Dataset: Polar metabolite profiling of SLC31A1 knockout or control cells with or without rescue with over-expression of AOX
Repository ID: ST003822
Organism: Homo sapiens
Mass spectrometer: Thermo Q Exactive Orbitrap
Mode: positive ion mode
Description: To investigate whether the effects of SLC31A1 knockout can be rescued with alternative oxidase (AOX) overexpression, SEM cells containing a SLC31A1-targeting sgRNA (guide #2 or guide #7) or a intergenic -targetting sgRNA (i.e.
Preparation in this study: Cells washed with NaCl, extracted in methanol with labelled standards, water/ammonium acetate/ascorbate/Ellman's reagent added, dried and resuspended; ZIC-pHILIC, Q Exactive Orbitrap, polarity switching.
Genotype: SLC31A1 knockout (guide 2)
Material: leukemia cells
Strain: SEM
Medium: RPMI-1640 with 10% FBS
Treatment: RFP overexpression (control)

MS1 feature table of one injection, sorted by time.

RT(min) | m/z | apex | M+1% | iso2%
7.52 | 121.076 | 5.6e4 | - | -
7.52 | 246.108 | 5.2e4 | - | -
7.52 | 198.076 | 5.1e4 | - | -
7.52 | 163.071 | 5.0e4 | - | -
7.54 | 89.034 | 1.2e5 | - | -
7.54 | 319.112 | 8.1e4 | - | -
7.54 | 512.160 | 7.0e4 | - | -
7.54 | 469.094 | 5.5e4 | - | -
7.57 | 236.014 | 1.2e5 | - | -
7.57 | 123.040 | 1.2e5 | - | -
7.57 | 385.073 | 9.8e4 | - | -
7.57 | 296.072 | 6.0e4 | - | -
7.57 | 482.149 | 6.0e4 | - | -
7.57 | 279.090 | 4.6e4 | - | -
7.59 | 193.143 | 4.4e4 | - | -
7.62 | 230.113 | 3.3e5 | - | -
7.62 | 144.102 | 1.1e5 | - | -
7.62 | 212.055 | 8.3e4 | - | -
7.62 | 443.078 | 7.7e4 | - | -
7.62 | 331.064 | 4.8e4 | - | -
7.64 | 277.089 | 1.0e5 | - | -
7.64 | 344.096 | 9.7e4 | - | -
7.67 | 351.042 | 2.6e5 | - | -
7.67 | 160.133 | 2.1e5 | - | -
7.67 | 316.113 | 4.8e4 | - | -
7.69 | 246.097 | 2.7e5 | - | -
7.69 | 391.086 | 2.6e5 | 18 | -
7.69 | 205.191 | 1.7e5 | - | -
7.69 | 327.102 | 1.7e5 | - | -
7.69 | 318.128 | 1.2e5 | - | -
7.69 | 510.145 | 8.5e4 | - | -
7.69 | 346.087 | 8.2e4 | - | -
7.69 | 448.118 | 6.4e4 | - | -
7.69 | 361.074 | 5.7e4 | - | -
7.69 | 227.184 | 4.8e4 | - | -
7.69 | 419.079 | 4.1e4 | - | -
7.72 | 261.108 | 1.4e5 | - | -
7.72 | 355.063 | 5.9e4 | - | -
7.72 | 308.097 | 5.6e4 | - | -
7.72 | 158.045 | 4.0e4 | - | -
